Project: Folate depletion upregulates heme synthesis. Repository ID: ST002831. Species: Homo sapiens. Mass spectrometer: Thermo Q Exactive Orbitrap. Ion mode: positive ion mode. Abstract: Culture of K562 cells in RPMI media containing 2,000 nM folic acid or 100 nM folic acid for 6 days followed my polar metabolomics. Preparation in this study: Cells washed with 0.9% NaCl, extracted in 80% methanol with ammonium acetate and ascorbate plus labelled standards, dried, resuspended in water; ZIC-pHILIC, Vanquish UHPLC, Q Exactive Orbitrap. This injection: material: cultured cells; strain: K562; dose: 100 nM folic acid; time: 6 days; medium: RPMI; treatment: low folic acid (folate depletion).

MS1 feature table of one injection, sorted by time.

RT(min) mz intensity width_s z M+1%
19.08 855.766 2.7e5 17 - -
19.08 447.348 2.3e5 17 - -
19.08 908.749 2.1e5 6 - -
19.08 170.950 1.8e5 21 - -
19.08 404.887 1.6e5 19 - -
19.08 320.905 1.5e5 15 - -
19.08 426.869 1.5e5 19 - -
19.08 674.838 1.4e5 13 - -
19.08 699.797 1.2e5 13 - -
19.12 128.959 1.6e6 13 - -
19.12 632.847 8.6e5 19 - -
19.12 128.960 5.9e5 19 - -
19.12 548.866 5.7e5 21 - -
19.12 707.811 5.0e5 17 - -
19.12 844.775 4.5e5 19 - -
19.12 749.802 3.7e5 19 - -
19.12 870.703 2.8e5 19 - -
19.12 128.963 2.7e5 13 - -
19.12 800.811 2.5e5 24 - -
19.12 793.765 2.4e5 21 - -
19.12 884.793 2.3e5 17 - -
19.12 128.939 2.2e5 9 - -
19.12 509.850 2.1e5 21 - -
19.12 817.720 2.0e5 17 - -
19.12 531.832 1.9e5 24 - -
19.12 162.929 1.4e5 28 - -
19.12 274.935 1.3e5 26 - -
19.12 140.068 1.3e5 21 - -
19.12 444.874 1.2e5 17 - -
19.12 520.340 1.2e5 13 - -
19.12 119.086 1.1e5 13 - -
19.16 202.922 2.7e5 39 - -
19.16 751.775 2.1e5 11 - -
19.16 378.905 1.2e5 15 - -
19.19 128.971 2.0e5 17 - -
19.19 484.896 1.4e5 17 - -
19.23 226.937 1.6e5 17 - -
19.23 166.975 1.6e5 17 - -
19.23 292.908 1.3e5 19 - -
19.23 261.121 1.2e5 20 - -
